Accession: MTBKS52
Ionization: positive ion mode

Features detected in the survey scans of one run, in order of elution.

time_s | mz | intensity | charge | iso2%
230 | 727.208 | 4.3e1 | - | -
230 | 637.071 | 1.3e1 | - | -
230 | 603.136 | 5.6e1 | - | -
230 | 1217.215 | 5.1e1 | 1 | -
230 | 598.151 | 2.2e1 | - | -
230 | 683.085 | 2.2e1 | - | -
231 | 634.068 | 6.3e1 | - | -
231 | 635.071 | 5.9e1 | - | -
231 | 676.091 | 2.4e1 | - | -
231 | 473.252 | 4.4e1 | - | -
232 | 600.119 | 4.4e1 | 2 | -
232 | 493.132 | 4.4e1 | - | -
232 | 1147.327 | 3.4e1 | - | -
232 | 1727.477 | 3.2e1 | - | -
232 | 1764.352 | 1.6e1 | - | -
232 | 1198.224 | 5.5e1 | 1 | -
232 | 123.118 | 2.6e1 | - | -
232 | 1201.222 | 2.3e1 | - | -
233 | 207.142 | 5.8e1 | - | -
233 | 592.117 | 4.6e1 | 2 | -
233 | 445.120 | 3.0e1 | - | -
233 | 659.115 | 1.2e1 | - | -
233 | 1131.313 | 4.9e1 | - | -
233 | 851.149 | 4.3e1 | - | -
233 | 102.092 | 2.6e1 | - | -
233 | 620.095 | 1.8e1 | - | -
234 | 155.005 | 2.5e1 | - | -
234 | 175.151 | 1.5e1 | - | -
234 | 463.183 | 5.8e1 | - | -
235 | 411.201 | 3.9e1 | - | -
235 | 151.117 | 2.9e1 | - | -
236 | 649.128 | 3.1e1 | - | -
236 | 263.142 | 1.5e1 | - | -
236 | 112.018 | 1.1e1 | - | -
237 | 787.211 | 4.5e1 | - | -
237 | 177.054 | 2.3e1 | - | -
237 | 110.020 | 1.4e1 | - | -
237 | 492.120 | 4.6e1 | - | -
238 | 640.782 | 2.7e1 | - | -
238 | 422.159 | 5.0e1 | - | -
239 | 568.153 | 5.1e1 | - | -
241 | 158.967 | 6.1e1 | - | -
241 | 111.022 | 3.2e1 | - | -
241 | 186.965 | 3.0e1 | - | -
241 | 207.139 | 5.2e1 | - | -
242 | 155.003 | 2.6e1 | - | -
242 | 653.304 | 5.3e1 | - | -
242 | 102.093 | 2.0e1 | - | -
242 | 163.061 | 1.7e1 | - | -
243 | 432.285 | 4.8e1 | - | -
243 | 330.558 | 3.0e1 | - | -
243 | 127.040 | 2.7e1 | - | -
244 | 1975.525 | 5.6e1 | 2 | -
244 | 591.610 | 5.3e1 | - | -
244 | 445.117 | 5.2e1 | 1 | 53
244 | 1151.288 | 4.2e1 | - | -
244 | 531.584 | 1.3e1 | - | -
244 | 619.083 | 5.7e1 | - | -
244 | 566.865 | 5.3e1 | - | -
245 | 529.129 | 2.6e1 | - | -
245 | 597.144 | 1.5e1 | - | -
245 | 1697.464 | 4.5e1 | - | -
245 | 597.157 | 1.4e1 | - | -
246 | 304.168 | 3.0e1 | - | -
246 | 1631.318 | 5.4e1 | - | -
247 | 1515.262 | 4.3e1 | - | -
247 | 465.107 | 3.5e1 | - | -
247 | 158.963 | 3.4e1 | - | -
247 | 502.035 | 1.4e1 | - | -
248 | 329.064 | 4.6e1 | - | -
248 | 111.984 | 1.5e1 | - | -
248 | 177.058 | 3.7e1 | - | -
248 | 128.958 | 2.3e1 | - | -
248 | 970.187 | 2.1e1 | - | -
249 | 1167.254 | 1.9e1 | 1 | -
249 | 169.981 | 9.8e0 | - | -
249 | 619.076 | 6.1e1 | 1 | -
249 | 708.070 | 1.5e1 | - | -
250 | 587.148 | 5.7e1 | - | -
250 | 457.107 | 1.1e1 | - | -
250 | 659.105 | 2.5e1 | - | -
251 | 110.020 | 1.0e1 | - | -
251 | 700.379 | 5.1e1 | - | -
251 | 588.149 | 2.0e1 | - | -
252 | 757.219 | 4.1e1 | - | -
252 | 130.974 | 2.0e1 | - | -
252 | 612.169 | 2.0e1 | - | -
252 | 128.954 | 2.5e1 | - | -
252 | 177.062 | 2.2e1 | - | -
252 | 102.097 | 2.2e1 | - | -
252 | 154.999 | 2.1e1 | - | -
252 | 182.986 | 1.4e1 | - | -
253 | 155.005 | 2.5e1 | - | -
253 | 607.129 | 2.3e1 | - | -
253 | 112.020 | 1.4e1 | - | -
253 | 343.096 | 3.8e1 | - | -
253 | 495.126 | 3.6e1 | - | -
253 | 692.617 | 1.5e1 | - | -
254 | 947.209 | 2.1e1 | - | -
255 | 517.040 | 3.3e1 | - | -
257 | 596.390 | 6.6e1 | - | -
257 | 261.072 | 3.4e1 | - | -
257 | 1246.238 | 2.7e1 | - | -
257 | 1191.338 | 2.4e1 | - | -
257 | 1198.274 | 2.3e1 | - | -
257 | 436.133 | 1.6e1 | - | -
258 | 450.119 | 2.3e1 | - | -
258 | 650.094 | 6.3e1 | - | -
258 | 599.601 | 2.9e1 | - | -
259 | 420.099 | 6.5e1 | - | -
259 | 945.671 | 2.1e1 | - | -
259 | 700.190 | 2.0e1 | - | -
259 | 648.586 | 1.9e1 | - | -
259 | 666.212 | 2.3e1 | - | -
260 | 158.963 | 5.9e1 | - | -
260 | 155.003 | 3.2e1 | - | -
261 | 130.970 | 3.1e1 | - | -
261 | 128.958 | 3.0e1 | - | -
261 | 102.094 | 2.8e1 | - | -
261 | 186.958 | 2.6e1 | - | -
262 | 332.237 | 1.5e1 | - | -
262 | 115.970 | 1.2e1 | - | -
262 | 479.116 | 1.1e1 | - | -
263 | 472.033 | 6.5e1 | - | -
263 | 408.023 | 5.2e1 | - | -
263 | 356.113 | 2.2e1 | - | -
263 | 516.031 | 2.0e1 | - | -
263 | 428.043 | 1.0e1 | - | -
263 | 337.091 | 4.1e1 | - | -
263 | 520.336 | 2.1e1 | - | -
263 | 612.158 | 1.5e1 | - | -
264 | 540.195 | 4.4e1 | - | -
264 | 1050.195 | 3.9e1 | - | -
264 | 177.062 | 1.9e1 | - | -
265 | 647.150 | 6.2e1 | - | -
265 | 819.201 | 4.5e1 | - | -
265 | 720.120 | 1.4e1 | - | -
265 | 788.827 | 1.3e1 | - | -
265 | 1249.338 | 5.9e1 | - | -
265 | 657.181 | 3.4e1 | - | -
265 | 559.062 | 3.3e1 | - | -
266 | 341.047 | 1.4e1 | - | -
266 | 155.036 | 3.2e1 | - | -
267 | 517.145 | 3.0e1 | - | -
267 | 102.092 | 2.6e1 | - | -
268 | 248.979 | 1.6e1 | - | -
268 | 433.138 | 1.4e1 | - | -
268 | 111.021 | 3.2e1 | - | -
269 | 186.963 | 2.1e1 | - | -
269 | 1105.110 | 1.6e1 | - | -
269 | 115.968 | 1.5e1 | - | -
269 | 754.726 | 1.0e1 | - | -
270 | 737.746 | 4.3e1 | - | -
270 | 111.022 | 3.5e1 | - | -
270 | 127.043 | 2.0e1 | - | -
270 | 185.982 | 1.5e1 | - | -
270 | 1104.632 | 1.5e1 | - | -
270 | 593.159 | 4.3e1 | - | -
270 | 130.969 | 2.8e1 | - | -
270 | 111.981 | 1.4e1 | - | -
271 | 567.155 | 2.2e1 | - | -
271 | 231.090 | 5.9e1 | - | -
271 | 566.165 | 4.2e1 | - | -
271 | 591.172 | 1.8e1 | - | -
271 | 852.244 | 1.6e1 | - | -
272 | 201.131 | 1.9e1 | - | -
272 | 648.096 | 1.2e1 | - | -
272 | 367.100 | 1.4e1 | - | -
272 | 668.180 | 9.8e0 | - | -
273 | 532.030 | 4.9e1 | - | -
273 | 919.137 | 4.4e1 | - | -
273 | 416.110 | 3.3e1 | - | -
273 | 564.350 | 3.1e1 | - | -
274 | 611.174 | 5.1e1 | - | -
275 | 605.299 | 2.3e1 | - | -
275 | 307.108 | 3.9e1 | - | -
275 | 654.155 | 3.9e1 | - | -
275 | 483.145 | 2.9e1 | - | -
275 | 115.968 | 1.5e1 | - | -
276 | 128.956 | 4.1e1 | - | -
276 | 130.971 | 4.1e1 | - | -
276 | 201.016 | 2.4e1 | - | -
277 | 100.514 | 1.0e1 | - | -
277 | 177.061 | 1.0e1 | - | -
278 | 590.117 | 2.6e1 | - | -
278 | 107.071 | 2.0e1 | - | -
278 | 379.103 | 1.3e1 | - | -
278 | 566.158 | 2.8e1 | - | -
278 | 107.075 | 1.8e1 | - | -
278 | 112.019 | 1.5e1 | - | -
278 | 555.230 | 1.5e1 | - | -
278 | 110.018 | 1.0e1 | - | -
279 | 155.006 | 3.9e1 | - | -
279 | 566.172 | 1.6e1 | - | -
279 | 113.970 | 6.2e1 | - | -
279 | 137.064 | 4.7e1 | - | -
279 | 594.157 | 3.7e1 | - | -
279 | 127.046 | 1.6e1 | - | -
279 | 289.086 | 1.1e1 | - | -
280 | 342.151 | 4.3e1 | - | -
